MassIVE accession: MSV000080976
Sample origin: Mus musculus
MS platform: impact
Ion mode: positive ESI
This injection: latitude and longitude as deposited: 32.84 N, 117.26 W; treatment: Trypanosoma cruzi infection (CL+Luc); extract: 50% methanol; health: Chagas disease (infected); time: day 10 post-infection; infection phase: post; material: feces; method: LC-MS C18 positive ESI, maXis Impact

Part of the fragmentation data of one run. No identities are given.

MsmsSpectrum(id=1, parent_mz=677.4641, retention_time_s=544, mz=[89.065,99.084,115.079,117.096,133.090,157.125,173.100,175.137,177.115,233.179,363.199,391.237,419.265,447.290,463.287,651.433,667.423,674.110,674.204,674.444,674.774,675.113], intensity=[47.0,43.4,41.6,100.0,66.2,33.7,25.8,91.6,39.4,41.3,25.9,32.7,26.5,27.1,29.7,31.3,28.0,42.5,26.6,61.3,30.0,34.4])

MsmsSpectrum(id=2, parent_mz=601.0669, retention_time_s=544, mz=[89.064,117.094,133.091,175.137,177.115,186.126,305.162,313.201,331.209,371.237,389.252,396.245,421.242,447.292,454.286,483.306,483.812,505.338,512.326,563.377,595.367,601.064], intensity=[3.0,10.7,5.3,5.0,3.7,3.2,4.6,5.9,5.1,3.5,12.8,3.7,4.2,8.4,3.3,2.9,3.4,6.7,3.4,5.7,5.2,100.0])

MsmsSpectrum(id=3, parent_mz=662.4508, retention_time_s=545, mz=[87.049,89.065,99.085,115.078,117.095,133.090,157.126,175.137,177.116,377.214,389.254,447.291,505.335,521.326,535.344,563.368,579.371,639.398,659.433,659.707,659.768,660.101], intensity=[17.7,18.5,31.7,18.6,52.9,56.0,17.4,35.0,37.1,16.7,23.6,18.0,24.9,19.3,20.4,18.6,22.7,19.6,100.0,22.3,54.7,54.2])

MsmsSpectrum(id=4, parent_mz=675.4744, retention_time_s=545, mz=[89.064,99.084,115.079,117.095,133.089,157.126,175.136,177.115,233.178,389.247,391.230,419.264,447.294,505.331,507.316,593.387,621.416,649.437,649.765,653.410,673.447,673.764], intensity=[28.4,37.3,40.6,100.0,73.5,42.8,60.3,34.9,22.8,26.1,24.3,23.6,28.8,33.4,21.0,25.5,21.4,22.2,23.4,30.2,28.0,32.1])

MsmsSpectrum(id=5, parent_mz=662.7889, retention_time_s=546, mz=[89.064,99.084,115.080,117.095,133.089,157.126,175.137,177.116,389.247,405.245,433.278,447.293,505.335,521.331,535.342,551.337,637.422,653.404,659.433,659.765,660.103,660.438], intensity=[47.6,30.7,57.6,100.0,73.3,46.1,71.4,50.7,36.0,29.6,29.6,40.0,38.1,34.9,28.9,28.0,28.4,31.2,71.6,63.0,55.8,33.1])

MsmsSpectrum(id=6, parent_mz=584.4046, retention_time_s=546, mz=[117.096,175.137,233.180,301.155,319.178,331.213,371.244,377.216,389.254,390.257,403.251,433.277,435.261,447.295,461.296,490.315,493.302,505.334,551.344,563.380,581.377,582.367], intensity=[58.4,47.9,27.1,27.9,30.9,39.2,32.4,31.5,83.1,28.8,27.1,27.8,36.4,100.0,41.9,38.1,39.3,47.5,34.4,57.4,34.4,55.8])

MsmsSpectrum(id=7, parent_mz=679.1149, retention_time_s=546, mz=[99.084,115.079,117.095,133.089,144.081,157.126,166.095,175.138,177.116,313.199,389.251,405.249,433.273,447.294,484.301,505.334,563.379,597.344,621.420,677.074,677.411,679.114], intensity=[4.4,4.6,10.5,6.8,3.8,4.4,3.6,7.7,4.3,4.6,7.3,3.7,4.0,9.5,4.0,9.1,5.9,3.6,4.3,3.7,5.7,100.0])

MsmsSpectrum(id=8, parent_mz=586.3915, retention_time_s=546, mz=[117.096,133.089,175.135,233.179,255.160,301.160,313.200,319.174,331.211,389.254,403.253,432.276,447.293,448.300,461.293,493.303,503.319,505.336,551.338,563.377,584.369,586.391], intensity=[8.7,4.9,4.3,4.3,4.5,10.2,5.3,4.2,6.2,10.5,3.9,3.8,15.1,4.0,6.3,3.9,4.2,8.2,3.8,5.8,4.8,100.0])

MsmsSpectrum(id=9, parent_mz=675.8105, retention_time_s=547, mz=[87.048,115.080,117.095,133.091,144.082,157.126,175.138,177.117,313.201,389.253,447.294,505.337,513.320,539.307,542.334,563.379,597.345,621.416,649.763,673.440,673.770,674.101], intensity=[58.3,34.8,95.9,74.1,34.9,53.4,70.4,50.9,36.2,73.8,80.1,88.2,34.6,39.1,34.5,76.2,34.7,42.9,47.5,77.7,100.0,58.3])

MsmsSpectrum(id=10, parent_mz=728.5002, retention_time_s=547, mz=[99.085,117.096,157.109,157.126,175.136,186.128,233.178,313.199,331.213,371.245,389.254,447.295,448.300,505.338,506.339,563.377,564.379,621.417,622.424,679.459,680.465,728.500], intensity=[1.7,5.5,2.6,2.7,4.4,3.0,2.5,2.0,2.3,2.1,6.5,8.5,2.4,7.1,1.9,5.1,1.7,4.9,1.7,4.3,1.6,100.0])

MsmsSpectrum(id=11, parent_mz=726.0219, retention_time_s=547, mz=[99.085,115.079,117.095,157.108,157.126,175.137,186.127,233.178,313.200,331.212,389.254,447.295,448.296,505.336,506.343,563.380,621.420,622.422,679.459,722.810,723.141,723.475], intensity=[27.0,21.6,100.0,28.6,41.5,75.3,32.4,49.1,31.9,26.5,65.1,98.3,24.6,86.2,24.8,57.8,63.8,20.8,40.7,36.5,51.3,33.4])

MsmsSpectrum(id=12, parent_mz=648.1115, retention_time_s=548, mz=[89.064,99.084,117.095,133.090,157.126,175.136,177.115,233.180,371.244,389.252,405.249,447.293,463.293,505.338,563.377,593.389,609.377,621.413,637.413,644.759,645.092,645.431], intensity=[40.5,43.8,94.3,62.6,45.3,70.8,47.9,34.4,28.0,41.3,36.3,60.6,34.0,53.1,42.8,34.0,33.7,28.9,35.4,75.3,100.0,49.3])

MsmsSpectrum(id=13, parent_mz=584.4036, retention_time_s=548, mz=[99.084,117.095,133.088,175.135,313.200,319.176,331.212,389.253,447.294,448.295,461.291,493.297,505.338,519.338,551.342,563.376,564.389,581.048,581.381,581.722,582.375,582.872], intensity=[25.5,60.0,49.5,48.3,40.2,46.1,34.4,94.8,100.0,45.4,30.7,37.3,63.0,26.3,49.0,46.6,29.6,44.4,45.4,41.7,72.1,36.6])

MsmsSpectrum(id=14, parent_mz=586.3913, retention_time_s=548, mz=[117.095,133.091,157.127,175.136,301.159,313.203,331.211,374.229,377.221,389.252,403.249,432.274,435.260,447.294,461.294,490.311,505.342,519.346,563.375,584.375,584.632,586.389], intensity=[8.2,4.1,3.2,5.7,5.2,5.8,5.4,3.6,3.1,7.3,4.0,4.7,4.3,14.7,4.5,3.5,5.7,3.7,4.3,4.8,3.4,100.0])

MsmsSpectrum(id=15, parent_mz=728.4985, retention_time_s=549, mz=[99.085,117.095,133.090,157.107,157.127,175.137,186.128,233.178,313.200,331.212,389.252,447.294,448.299,505.336,506.338,563.378,564.381,621.418,622.421,679.460,680.464,728.499], intensity=[2.1,6.1,1.3,2.3,1.6,4.8,2.3,2.7,2.2,2.1,6.6,7.6,1.6,7.4,1.6,6.1,1.9,4.6,1.6,3.4,1.4,100.0])

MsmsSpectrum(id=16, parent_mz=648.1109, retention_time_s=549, mz=[99.084,115.079,117.095,133.090,157.126,175.137,177.117,233.177,313.201,389.251,393.211,405.245,447.294,451.252,505.336,563.375,609.386,621.413,623.406,625.380,644.756,645.088], intensity=[40.7,39.5,96.7,91.4,47.5,80.9,44.4,36.4,36.9,100.0,44.0,34.5,74.4,43.0,75.2,44.3,37.1,58.2,33.5,32.5,55.0,65.4])

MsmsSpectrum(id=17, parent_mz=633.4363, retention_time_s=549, mz=[87.049,89.064,99.084,117.095,133.089,157.125,175.137,177.116,233.180,313.197,389.249,405.247,447.291,505.335,609.386,621.418,623.403,630.082,630.414,630.753,631.405,631.909], intensity=[30.7,39.6,33.8,87.2,62.9,42.8,67.7,39.0,34.8,27.5,40.9,28.3,66.8,63.7,28.2,30.1,30.2,75.7,100.0,62.0,31.5,33.3])

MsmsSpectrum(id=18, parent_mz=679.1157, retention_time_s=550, mz=[99.086,115.079,117.095,133.089,157.125,175.137,313.202,331.211,389.252,426.258,447.294,484.297,505.335,513.319,539.304,542.340,563.375,621.423,655.393,677.083,677.411,679.115], intensity=[5.3,4.9,11.7,7.1,5.3,12.7,4.5,4.2,9.0,4.1,14.6,4.5,9.9,5.6,4.0,4.1,8.0,6.3,5.9,4.4,10.0,100.0])

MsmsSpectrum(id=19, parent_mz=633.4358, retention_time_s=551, mz=[87.048,89.065,99.085,115.079,117.096,133.090,157.126,175.136,177.116,233.180,313.202,331.215,349.186,389.251,433.281,447.297,505.334,563.375,621.419,630.082,630.416,631.911], intensity=[39.8,36.1,40.3,39.3,100.0,38.1,46.8,63.1,36.4,33.5,32.8,33.5,36.7,77.1,34.3,86.6,60.4,62.3,52.3,45.6,58.9,56.7])

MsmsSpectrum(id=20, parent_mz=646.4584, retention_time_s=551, mz=[99.085,115.078,117.095,133.090,157.126,175.136,177.115,233.179,331.214,371.240,389.253,393.212,447.294,498.314,505.336,563.376,567.337,621.416,625.375,644.084,644.416,644.754], intensity=[30.9,27.3,100.0,32.9,36.5,57.1,30.3,33.5,30.0,33.0,61.4,48.2,73.8,27.9,56.7,65.3,34.6,39.0,46.0,94.9,83.3,75.5])

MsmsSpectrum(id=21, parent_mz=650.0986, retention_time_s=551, mz=[99.084,117.095,133.089,144.082,175.137,233.178,313.200,353.208,389.253,393.211,440.271,447.292,469.285,498.313,505.336,509.292,527.335,563.375,567.336,621.420,625.376,650.099], intensity=[5.2,16.1,8.0,4.5,10.0,6.3,5.4,4.9,13.6,9.3,4.9,14.4,4.6,5.8,11.9,4.6,5.8,10.3,4.7,8.7,6.1,100.0])

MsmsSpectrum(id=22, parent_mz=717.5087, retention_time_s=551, mz=[87.047,99.084,115.079,117.095,133.090,157.125,175.136,233.177,331.212,389.253,447.297,448.296,505.334,563.377,621.421,679.460,680.466,698.126,713.469,713.804,714.142,714.468], intensity=[31.1,29.7,39.5,100.0,28.4,40.7,83.3,40.2,26.3,51.3,63.4,20.1,53.7,53.4,39.0,37.9,22.2,21.9,22.5,94.5,71.1,21.4])

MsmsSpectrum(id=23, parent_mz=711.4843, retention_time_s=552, mz=[89.064,99.084,115.079,117.095,133.090,157.126,175.136,177.116,233.178,389.245,449.272,521.328,537.326,565.362,623.396,653.421,681.437,695.452,708.128,708.462,708.798,709.465], intensity=[19.9,40.9,29.2,100.0,50.5,35.9,62.4,27.5,34.6,20.1,19.1,22.1,18.7,20.9,26.4,20.8,19.4,19.8,43.9,79.4,32.9,20.0])

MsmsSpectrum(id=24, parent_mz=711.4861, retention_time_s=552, mz=[87.049,89.064,99.085,115.079,117.095,133.090,144.081,157.126,175.137,177.115,233.179,393.213,419.264,447.291,449.272,593.384,653.408,681.441,708.129,708.465,708.800,709.468], intensity=[35.7,44.8,71.1,57.3,100.0,72.9,24.2,47.8,86.1,42.0,42.8,26.6,25.7,30.2,23.9,26.6,34.4,27.3,57.3,73.0,39.9,32.0])

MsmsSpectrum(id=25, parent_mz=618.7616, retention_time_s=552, mz=[89.065,115.080,117.094,133.089,157.126,175.137,233.177,313.204,331.213,363.202,389.254,433.277,447.295,448.295,491.321,505.336,537.326,563.374,595.364,615.402,615.734,616.079], intensity=[35.8,58.1,100.0,40.6,70.1,75.8,44.9,34.2,30.8,40.2,77.6,38.1,98.1,37.4,31.7,89.5,43.2,56.2,49.2,43.8,64.6,50.5])

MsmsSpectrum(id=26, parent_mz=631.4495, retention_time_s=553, mz=[89.063,99.085,117.095,133.090,157.127,175.136,177.116,233.178,255.160,313.200,331.212,349.183,389.251,407.231,447.291,505.334,523.314,563.373,581.353,621.413,629.407,629.745], intensity=[32.8,25.6,68.7,44.3,28.4,51.7,26.0,31.3,21.4,23.3,32.9,41.1,76.3,25.8,98.7,74.3,23.9,49.2,35.7,44.5,96.6,100.0])

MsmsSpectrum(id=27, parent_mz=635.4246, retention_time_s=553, mz=[87.049,99.084,117.096,133.089,157.126,175.137,233.179,313.203,331.212,349.184,389.251,407.224,418.254,447.290,448.293,476.302,505.333,563.375,581.351,621.416,632.412,635.423], intensity=[5.0,4.5,10.3,5.0,4.4,11.3,5.9,5.8,7.5,7.1,17.1,5.0,5.0,16.5,6.0,6.9,15.9,11.6,6.0,10.1,5.1,100.0])

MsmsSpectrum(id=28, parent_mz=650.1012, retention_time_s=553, mz=[99.085,117.094,133.090,175.137,313.199,389.254,393.214,447.294,448.300,469.293,469.794,505.338,506.339,509.288,556.351,563.379,621.418,625.379,647.724,648.059,648.436,650.099], intensity=[7.2,16.0,10.5,12.9,7.9,18.1,9.8,18.3,7.1,7.5,6.4,18.9,6.7,6.3,6.7,12.9,9.8,7.7,7.2,8.7,13.2,100.0])

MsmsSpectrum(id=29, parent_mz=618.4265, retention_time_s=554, mz=[99.084,115.079,117.094,133.089,157.126,175.136,233.178,305.158,331.211,363.202,389.253,421.241,425.260,447.292,479.284,505.337,537.326,563.381,595.368,615.067,615.404,615.738], intensity=[29.4,32.5,100.0,58.9,29.5,60.2,33.1,28.0,39.9,38.8,95.0,47.1,28.9,99.5,28.8,64.9,36.4,67.8,39.6,29.5,51.5,29.8])

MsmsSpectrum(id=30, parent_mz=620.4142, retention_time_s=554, mz=[99.085,117.095,133.089,157.107,175.136,177.116,233.178,313.201,331.211,363.200,389.254,396.244,425.260,429.283,447.293,448.298,454.286,505.333,537.325,563.380,595.369,620.413], intensity=[2.6,10.4,4.8,2.6,6.6,3.2,3.0,3.6,3.5,4.0,10.1,3.7,3.2,2.7,11.3,2.7,3.4,7.5,2.9,6.5,2.5,100.0])

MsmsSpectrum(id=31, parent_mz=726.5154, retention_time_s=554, mz=[87.048,99.084,115.079,117.095,133.090,157.107,157.125,175.136,186.127,233.178,291.220,313.201,331.213,389.250,447.293,448.298,505.337,563.376,621.415,679.458,722.803,723.138], intensity=[27.3,25.3,37.7,100.0,25.8,24.2,36.3,97.5,32.4,54.6,23.8,29.4,28.2,78.5,85.9,25.2,86.8,69.1,80.2,50.8,44.2,44.2])

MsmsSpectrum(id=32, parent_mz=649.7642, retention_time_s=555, mz=[99.086,117.096,133.090,157.125,175.136,177.116,233.177,331.209,371.236,389.252,393.209,447.295,469.290,505.335,563.380,621.422,622.427,625.372,647.432,647.732,648.061,649.762], intensity=[4.8,10.1,4.1,4.0,7.4,3.8,4.2,3.8,3.7,11.5,6.0,13.7,4.0,8.9,8.4,5.4,4.5,5.8,4.5,5.5,6.1,100.0])

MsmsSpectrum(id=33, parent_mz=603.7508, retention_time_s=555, mz=[87.049,115.079,117.094,133.089,157.128,175.136,233.179,313.202,319.174,377.215,389.251,433.278,435.260,447.291,461.289,493.298,505.336,551.344,563.375,600.728,601.065,601.397], intensity=[36.4,42.5,92.2,62.5,31.9,51.7,46.7,35.2,34.5,32.0,100.0,32.8,34.5,99.2,39.9,36.6,84.3,36.3,64.2,58.2,44.1,35.9])

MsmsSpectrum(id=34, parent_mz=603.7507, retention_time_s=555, mz=[87.048,99.085,117.095,133.090,175.137,233.177,313.201,319.172,331.210,371.242,377.216,389.249,403.253,432.272,447.295,448.298,493.297,505.333,551.341,563.380,600.729,601.064], intensity=[37.3,46.7,85.0,48.0,69.0,32.8,45.5,33.8,38.7,33.3,50.0,77.2,39.4,34.7,100.0,32.1,32.4,93.8,39.0,72.2,40.9,42.1])

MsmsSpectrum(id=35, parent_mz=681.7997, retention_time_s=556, mz=[87.048,89.064,99.084,115.080,117.095,133.090,157.126,175.135,177.114,233.177,349.184,377.215,391.229,403.248,447.292,461.292,477.307,623.395,678.781,679.114,679.447,679.781], intensity=[26.5,41.2,52.2,37.5,92.0,60.1,38.7,63.8,43.6,46.9,28.0,35.5,25.7,26.4,35.8,28.5,26.4,26.9,86.3,91.8,100.0,37.0])

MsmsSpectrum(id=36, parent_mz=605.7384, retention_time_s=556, mz=[89.065,99.085,117.095,133.089,175.137,313.199,319.174,331.213,374.231,377.216,389.252,403.250,432.270,435.259,447.294,490.319,493.299,505.335,551.342,563.376,603.408,605.737], intensity=[2.9,3.2,6.1,3.9,3.8,3.2,3.2,5.1,2.8,3.4,9.6,3.4,3.6,4.2,10.6,2.9,3.9,7.7,3.5,5.6,5.0,100.0])

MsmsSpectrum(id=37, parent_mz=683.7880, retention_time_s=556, mz=[87.048,89.064,99.084,115.079,117.095,133.090,157.125,175.137,177.116,233.177,333.192,389.244,419.263,447.289,505.331,549.358,563.376,579.371,621.422,681.096,681.438,683.787], intensity=[2.9,4.4,4.2,3.5,8.1,7.0,3.6,6.2,3.9,3.1,2.9,3.0,2.8,4.8,5.1,3.2,3.6,3.1,3.2,2.9,7.4,100.0])

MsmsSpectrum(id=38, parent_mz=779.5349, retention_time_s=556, mz=[99.085,117.095,157.108,157.126,175.137,186.128,389.251,433.280,447.295,491.320,505.334,549.362,563.378,607.403,665.446,723.485,776.177,776.511,776.845,777.181,777.513,779.534], intensity=[4.0,6.5,3.8,3.3,4.7,3.6,4.2,4.0,5.4,4.3,4.8,4.1,3.9,3.6,3.6,3.0,18.3,24.6,18.0,8.8,4.4,100.0])

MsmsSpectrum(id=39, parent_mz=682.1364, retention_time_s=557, mz=[87.048,89.064,99.084,115.080,117.095,133.090,157.125,175.136,177.115,233.177,389.251,433.274,447.292,463.290,505.332,563.371,593.389,611.371,621.422,678.777,679.111,679.455], intensity=[37.2,45.3,39.7,40.1,100.0,71.6,34.3,74.7,33.6,26.5,40.3,31.9,43.5,27.8,41.0,35.7,23.5,24.1,34.7,44.2,65.3,66.2])

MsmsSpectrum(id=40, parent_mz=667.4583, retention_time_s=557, mz=[87.048,89.065,99.084,115.080,117.095,133.090,157.125,175.136,177.116,233.179,389.250,405.248,447.288,477.304,563.372,579.370,651.430,664.103,664.438,664.775,665.104,665.442], intensity=[35.5,22.6,29.6,18.5,54.7,45.2,25.9,41.3,25.9,24.9,23.9,20.0,29.2,21.2,18.3,17.6,26.4,46.7,100.0,41.7,33.3,21.2])

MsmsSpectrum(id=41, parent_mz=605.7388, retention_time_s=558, mz=[117.096,133.089,175.137,233.178,313.203,319.178,331.209,371.248,377.219,389.252,403.254,432.271,435.256,447.293,461.295,490.316,493.300,505.338,551.346,563.382,603.412,605.737], intensity=[7.5,4.5,3.6,3.0,4.9,2.7,3.7,3.3,5.8,9.9,3.7,4.9,4.3,11.5,3.7,2.6,2.7,7.0,3.9,3.7,3.8,100.0])

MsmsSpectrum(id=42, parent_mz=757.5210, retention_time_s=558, mz=[115.080,117.095,157.108,157.125,175.137,186.128,215.149,233.178,313.201,331.212,389.252,447.295,448.297,505.336,506.343,563.377,621.419,622.421,679.458,680.463,737.503,757.521], intensity=[2.3,8.9,3.2,3.3,7.6,3.8,2.1,4.8,2.6,2.7,6.9,10.0,2.5,8.6,2.2,7.9,6.8,2.4,6.2,2.2,4.0,100.0])

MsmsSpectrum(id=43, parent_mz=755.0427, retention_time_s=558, mz=[99.084,115.079,117.095,157.108,157.126,175.136,186.128,233.178,313.201,331.212,371.240,389.253,447.295,505.336,563.376,564.378,621.418,622.420,679.462,680.463,737.503,751.816], intensity=[29.9,23.4,100.0,29.9,41.8,75.8,40.7,41.0,25.0,26.4,21.2,65.7,78.7,69.4,65.1,19.8,62.9,19.6,48.7,23.3,36.1,22.4])

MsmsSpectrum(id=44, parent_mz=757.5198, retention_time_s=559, mz=[99.084,115.080,117.095,157.107,157.126,175.136,186.128,233.178,313.201,331.212,371.241,389.252,447.294,505.336,506.338,563.377,564.380,621.419,679.460,680.461,737.505,757.520], intensity=[2.6,2.3,8.0,3.2,2.8,5.7,4.1,3.3,2.3,2.7,2.1,7.5,9.8,8.5,2.5,8.2,2.7,6.4,5.3,2.2,4.5,100.0])

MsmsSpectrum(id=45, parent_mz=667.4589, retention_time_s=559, mz=[87.048,89.063,99.084,115.080,117.095,133.089,157.125,175.136,177.115,233.178,389.251,393.213,447.292,505.335,563.377,621.417,625.383,651.424,664.100,664.435,664.777,665.447], intensity=[42.7,31.0,42.7,31.9,100.0,55.3,31.0,72.5,51.2,59.5,48.7,32.5,63.4,56.1,43.8,44.0,28.4,26.9,50.8,71.3,27.1,31.4])

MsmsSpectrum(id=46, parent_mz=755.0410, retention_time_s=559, mz=[99.084,115.079,117.095,157.108,157.126,175.136,186.128,233.177,313.200,331.212,389.253,447.294,505.337,506.339,563.378,564.381,621.418,622.421,679.462,737.502,738.507,751.820], intensity=[27.2,25.3,95.1,33.4,45.0,80.1,40.3,46.4,29.2,25.7,75.9,100.0,84.5,21.9,66.6,23.6,66.5,21.3,47.1,43.0,20.2,20.7])

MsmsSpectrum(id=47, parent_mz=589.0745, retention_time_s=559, mz=[115.080,117.095,133.089,157.125,175.137,177.116,233.179,313.201,331.212,371.244,389.253,391.228,410.257,429.285,439.278,447.295,505.341,507.315,563.375,565.359,585.720,586.056], intensity=[25.0,45.4,18.4,21.6,44.2,28.9,20.4,25.0,29.9,27.5,76.6,21.6,21.6,19.7,25.9,100.0,55.6,19.8,46.1,24.6,18.9,23.9])

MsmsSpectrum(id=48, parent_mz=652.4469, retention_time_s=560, mz=[87.049,99.085,115.079,117.095,133.090,157.126,175.136,177.116,233.178,361.223,389.251,419.264,433.280,447.296,505.329,521.330,563.376,593.387,649.428,649.764,650.096,650.432], intensity=[30.8,38.3,26.5,69.7,44.5,27.3,65.9,34.4,34.4,27.3,39.5,27.5,27.6,48.6,28.6,27.4,31.7,26.6,100.0,93.1,53.2,30.2])

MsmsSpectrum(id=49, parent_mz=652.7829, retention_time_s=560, mz=[87.049,89.065,99.084,115.079,117.095,133.091,157.124,175.137,177.117,233.177,349.186,389.249,447.292,477.308,505.333,563.375,621.419,623.404,639.392,649.425,649.767,650.095], intensity=[32.6,24.5,30.4,36.3,100.0,57.9,29.2,47.6,29.3,25.9,27.7,50.4,61.2,26.2,50.8,32.7,32.2,27.6,24.5,53.2,82.1,41.8])

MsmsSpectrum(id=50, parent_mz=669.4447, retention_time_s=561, mz=[87.049,89.065,99.085,115.079,117.095,133.090,157.125,175.137,177.117,313.199,371.241,389.253,393.211,440.269,447.295,448.301,469.292,505.336,563.375,621.418,625.381,669.445], intensity=[5.2,4.9,4.7,3.9,12.6,6.0,4.4,10.3,3.9,4.4,4.1,12.2,6.7,5.4,12.6,4.0,5.3,12.0,7.2,7.7,4.1,100.0])

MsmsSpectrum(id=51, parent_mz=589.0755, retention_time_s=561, mz=[115.078,117.095,175.136,233.180,313.202,331.210,380.246,389.253,391.231,429.281,439.275,447.294,448.301,449.277,505.334,506.338,507.312,563.382,565.356,585.717,586.053,586.384], intensity=[22.5,60.8,44.2,23.0,25.9,23.3,19.3,56.2,40.2,19.9,21.1,71.5,18.8,23.6,63.8,20.5,28.1,32.5,33.6,100.0,64.8,56.4])

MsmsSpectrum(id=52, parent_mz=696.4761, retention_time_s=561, mz=[87.048,99.086,115.079,117.094,133.090,144.080,157.128,175.137,177.118,233.179,389.254,447.290,481.264,505.337,563.379,621.416,679.456,692.782,693.119,693.454,693.783,694.117], intensity=[18.7,11.3,9.0,25.2,12.2,8.4,11.0,24.4,8.3,8.3,11.6,13.9,9.1,16.0,13.2,8.0,14.3,45.8,100.0,94.6,41.8,13.7])

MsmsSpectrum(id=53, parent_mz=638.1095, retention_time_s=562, mz=[87.048,89.064,99.084,115.080,117.095,133.089,175.136,233.178,389.253,419.266,433.281,447.295,477.305,505.337,563.377,621.418,623.398,634.752,635.096,635.420,635.663,635.913], intensity=[39.8,43.5,31.5,38.7,86.4,50.1,60.3,41.2,43.0,36.2,33.2,78.2,30.5,66.4,40.1,42.0,31.3,63.7,100.0,89.4,70.5,61.4])

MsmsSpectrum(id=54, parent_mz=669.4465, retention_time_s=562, mz=[87.048,99.085,117.095,133.090,157.127,175.136,233.177,313.202,331.213,382.229,389.251,393.212,411.247,447.294,469.290,498.311,505.335,527.335,563.376,567.339,621.420,669.446], intensity=[5.2,4.8,14.5,6.4,5.5,8.8,5.0,4.7,4.8,4.7,11.9,8.0,6.5,15.7,7.2,4.8,11.5,5.7,12.4,5.2,10.3,100.0])

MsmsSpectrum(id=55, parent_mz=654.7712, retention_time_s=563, mz=[89.064,99.086,117.096,133.090,157.126,175.136,233.178,331.210,349.186,389.249,407.229,418.256,447.292,448.296,476.300,505.335,534.340,563.375,581.352,621.417,639.393,654.771], intensity=[5.1,4.1,13.7,5.5,5.2,7.9,5.2,5.6,6.2,11.1,5.0,5.8,14.4,4.1,5.4,13.3,4.7,11.2,4.5,9.2,6.2,100.0])

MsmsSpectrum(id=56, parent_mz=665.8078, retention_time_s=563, mz=[87.048,89.065,99.084,117.095,133.089,157.126,175.137,313.199,331.210,389.253,393.211,447.293,498.311,505.335,563.378,621.420,625.381,639.763,640.091,663.435,663.769,664.102], intensity=[11.0,10.1,10.7,22.8,12.3,10.6,20.4,8.4,9.9,23.0,14.7,24.3,8.3,19.3,17.6,15.7,11.3,17.6,14.7,92.5,100.0,57.0])

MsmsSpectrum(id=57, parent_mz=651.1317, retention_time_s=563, mz=[99.084,117.095,133.090,175.136,177.116,233.177,313.202,349.186,389.249,407.229,447.291,505.331,523.312,563.376,581.353,621.416,639.397,648.688,648.757,648.937,649.091,649.425], intensity=[28.1,71.8,28.3,51.3,22.4,24.7,25.9,26.0,65.5,23.0,65.8,55.0,26.0,50.5,29.2,46.9,29.9,21.9,98.5,25.1,100.0,84.9])

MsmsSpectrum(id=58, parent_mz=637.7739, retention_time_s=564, mz=[89.064,99.084,117.095,133.089,157.128,175.137,305.161,363.200,389.253,447.295,454.281,479.284,483.308,505.336,563.380,595.370,621.420,634.749,635.089,635.418,635.662,635.914], intensity=[48.4,34.2,99.5,49.7,57.6,73.6,35.4,45.6,93.2,100.0,37.1,40.4,39.5,88.8,79.9,43.5,65.7,59.7,49.5,62.1,47.2,36.2])

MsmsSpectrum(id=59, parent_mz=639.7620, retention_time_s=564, mz=[87.048,117.095,133.089,157.127,175.137,313.202,363.200,389.253,396.246,421.244,425.266,447.295,454.284,479.286,505.337,563.379,595.368,621.418,637.428,637.682,637.931,639.761], intensity=[2.8,7.6,3.3,2.9,6.7,3.8,3.3,7.5,2.7,2.6,2.9,9.3,3.0,2.5,7.3,6.9,2.8,5.1,4.9,3.2,2.6,100.0])

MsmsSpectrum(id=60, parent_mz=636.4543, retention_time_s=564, mz=[89.064,115.079,117.095,133.090,175.138,233.178,313.202,331.214,363.202,389.254,421.244,447.296,454.286,505.335,512.327,537.326,563.378,595.369,621.422,634.087,634.416,634.752], intensity=[31.4,33.2,100.0,40.4,70.8,36.7,29.1,29.0,41.2,79.0,33.3,92.9,45.8,92.8,31.7,33.2,69.1,42.5,51.5,62.5,66.8,82.8])
